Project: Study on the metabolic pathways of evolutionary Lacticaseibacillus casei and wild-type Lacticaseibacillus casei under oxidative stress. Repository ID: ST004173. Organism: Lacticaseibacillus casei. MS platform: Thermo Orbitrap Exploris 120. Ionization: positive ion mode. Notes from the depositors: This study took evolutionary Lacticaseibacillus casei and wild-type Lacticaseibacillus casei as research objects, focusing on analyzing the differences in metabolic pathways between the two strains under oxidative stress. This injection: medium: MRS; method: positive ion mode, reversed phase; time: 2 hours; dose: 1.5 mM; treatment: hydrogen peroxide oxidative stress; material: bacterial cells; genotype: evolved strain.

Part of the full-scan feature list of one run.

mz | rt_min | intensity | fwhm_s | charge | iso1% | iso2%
773.3658 | 3.39 | 1.9e6 | 2 | - | - | -
722.3184 | 3.39 | 9.5e6 | 2 | 1 | 34 | 10
360.2129 | 3.39 | 9.0e6 | 5 | 1 | 18 | -
757.3684 | 3.39 | 7.5e6 | 2 | 2 | 95 | -
448.2753 | 3.39 | 3.7e6 | 3 | - | - | -
477.2711 | 3.39 | 3.5e6 | 2 | - | - | -
638.3152 | 3.39 | 3.2e6 | 2 | 1 | 28 | -
403.2191 | 3.39 | 2.6e6 | 4 | - | - | -
671.3459 | 3.39 | 2.5e6 | 2 | 2 | 60 | -
374.2386 | 3.39 | 2.4e6 | 2 | - | - | -
309.5365 | 3.39 | 2.3e6 | 2 | 3 | 56 | -
479.2974 | 3.39 | 2.3e6 | 2 | - | - | -
467.2137 | 3.39 | 2.2e6 | 2 | - | - | -
628.3307 | 3.40 | 1.0e7 | 3 | 1 | 33 | -
599.3905 | 3.40 | 3.7e6 | 2 | 1 | 35 | -
407.7320 | 3.40 | 3.4e6 | 3 | 2 | 37 | -
642.3463 | 3.40 | 8.2e6 | 2 | 1 | 36 | -
771.3899 | 3.40 | 3.6e6 | 3 | - | - | -
633.3260 | 3.40 | 2.2e6 | 2 | 1 | 44 | -
667.3780 | 3.41 | 8.0e6 | 2 | 1 | 34 | -
243.1339 | 3.41 | 7.6e6 | 2 | 1 | 12 | -
552.2534 | 3.41 | 5.8e6 | 2 | 2 | 54 | -
692.3254 | 3.41 | 4.4e6 | 2 | 1 | 42 | -
964.4692 | 3.41 | 3.7e6 | 2 | 2 | 93 | -
336.1918 | 3.41 | 2.8e6 | 2 | - | - | -
569.2936 | 3.41 | 2.0e6 | 2 | - | - | -
610.3563 | 3.41 | 1.2e7 | 2 | 1 | 31 | 6
393.2097 | 3.41 | 1.1e7 | 2 | 1 | 20 | -
263.1027 | 3.41 | 5.2e6 | 2 | - | - | -
314.2174 | 3.41 | 4.8e6 | 2 | - | - | -
320.1605 | 3.41 | 4.3e6 | 3 | 1 | 20 | -
496.7745 | 3.41 | 4.0e6 | 2 | 2 | 62 | -
597.2889 | 3.41 | 3.9e6 | 2 | 1 | 31 | -
546.2946 | 3.41 | 3.1e6 | 2 | - | - | -
244.6575 | 3.41 | 3.0e6 | 3 | 2 | 25 | -
716.8810 | 3.41 | 2.5e6 | 2 | 2 | 62 | -
658.6880 | 3.41 | 2.3e6 | 2 | - | - | -
455.2140 | 3.42 | 1.3e7 | 2 | 1 | 22 | -
853.4131 | 3.42 | 1.1e7 | 2 | 2 | 94 | -
529.2984 | 3.42 | 8.2e6 | 2 | 1 | 24 | -
729.3431 | 3.42 | 5.3e6 | 2 | 2 | 76 | -
432.2802 | 3.42 | 4.1e6 | 2 | - | - | -
487.2401 | 3.42 | 3.6e6 | 3 | 1 | 36 | -
297.1907 | 3.42 | 3.2e6 | 2 | - | - | -
856.4424 | 3.42 | 3.0e6 | 3 | 1 | 49 | -
342.2493 | 3.42 | 2.6e6 | 2 | - | - | -
674.3507 | 3.42 | 2.5e6 | 3 | - | - | -
448.2308 | 3.42 | 2.3e6 | 2 | 2 | 52 | -
810.4057 | 3.42 | 2.0e6 | 4 | 2 | 92 | -
475.2398 | 3.42 | 1.9e6 | 3 | - | - | -
330.2388 | 3.42 | 1.2e7 | 3 | 1 | 15 | -
278.1855 | 3.42 | 6.0e6 | 2 | 2 | 35 | -
594.2843 | 3.42 | 5.0e6 | 4 | 2 | 66 | -
657.3572 | 3.42 | 4.6e6 | 2 | 1 | 56 | -
302.1500 | 3.42 | 4.5e6 | 2 | 1 | 21 | -
277.1183 | 3.42 | 3.2e6 | 2 | - | - | -
428.7240 | 3.42 | 2.2e6 | 2 | - | - | -
817.8947 | 3.42 | 1.8e6 | 2 | 2 | 129 | -
492.2087 | 3.43 | 8.1e6 | 2 | 1 | 24 | -
307.6790 | 3.43 | 6.6e6 | 2 | 2 | 34 | -
358.1610 | 3.43 | 5.8e6 | 3 | 1 | 22 | -
564.6164 | 3.43 | 3.3e6 | 2 | 3 | 98 | -
318.1466 | 3.43 | 2.7e6 | 2 | - | - | -
427.2188 | 3.43 | 2.4e6 | 3 | - | - | -
328.2000 | 3.43 | 1.9e6 | 2 | 3 | 44 | -
762.3489 | 3.43 | 2.9e6 | 2 | 1 | 36 | -
403.2551 | 3.43 | 2.6e6 | 3 | - | - | -
185.1285 | 3.43 | 2.2e6 | 2 | - | - | -
635.2857 | 3.44 | 3.8e6 | 3 | 1 | 31 | 26
229.0971 | 3.44 | 3.7e6 | 2 | - | - | -
723.8892 | 3.44 | 2.4e6 | 3 | - | - | -
700.3527 | 3.44 | 2.3e6 | 2 | - | - | -
653.0224 | 3.44 | 2.1e6 | 3 | 3 | 95 | -
463.2554 | 3.44 | 1.9e6 | 2 | - | - | -
802.9060 | 3.44 | 2.5e6 | 2 | 1 | 42 | -
723.4053 | 3.44 | 2.3e6 | 2 | - | - | -
100.0757 | 3.45 | 1.3e7 | 19 | - | - | -
113.0961 | 3.45 | 6.7e6 | 2 | - | - | -
821.4519 | 3.45 | 5.6e6 | 2 | 1 | 46 | -
413.7267 | 3.45 | 3.8e6 | 3 | 2 | 51 | -
72.4892 | 3.45 | 3.1e6 | 1 | - | - | -
322.2119 | 3.45 | 2.9e6 | 2 | 2 | 39 | -
272.1856 | 3.45 | 2.8e6 | 2 | - | - | -
478.2495 | 3.45 | 2.6e6 | 3 | 2 | 87 | -
606.3168 | 3.45 | 2.2e6 | 3 | 2 | 55 | -
381.2119 | 3.45 | 2.0e6 | 2 | - | - | -
651.8022 | 3.45 | 8.0e6 | 2 | 2 | 70 | -
731.8523 | 3.45 | 4.9e6 | 2 | 2 | 74 | -
344.1340 | 3.45 | 4.6e6 | 2 | - | - | -
492.3020 | 3.45 | 4.0e6 | 3 | 1 | 22 | -
352.1869 | 3.45 | 3.5e6 | 2 | - | - | -
431.2501 | 3.45 | 2.9e6 | 3 | - | - | -
211.1441 | 3.45 | 2.7e6 | 2 | - | - | -
391.1976 | 3.45 | 2.7e6 | 2 | - | - | -
274.1761 | 3.45 | 2.6e6 | 3 | - | - | -
231.1127 | 3.45 | 2.5e6 | 2 | - | - | -
956.4711 | 3.45 | 2.2e6 | 2 | 2 | 125 | -
456.2816 | 3.46 | 5.8e6 | 3 | 1 | 25 | -
180.1019 | 3.46 | 5.7e6 | 2 | - | - | -
649.8045 | 3.46 | 5.4e6 | 3 | 2 | 84 | -
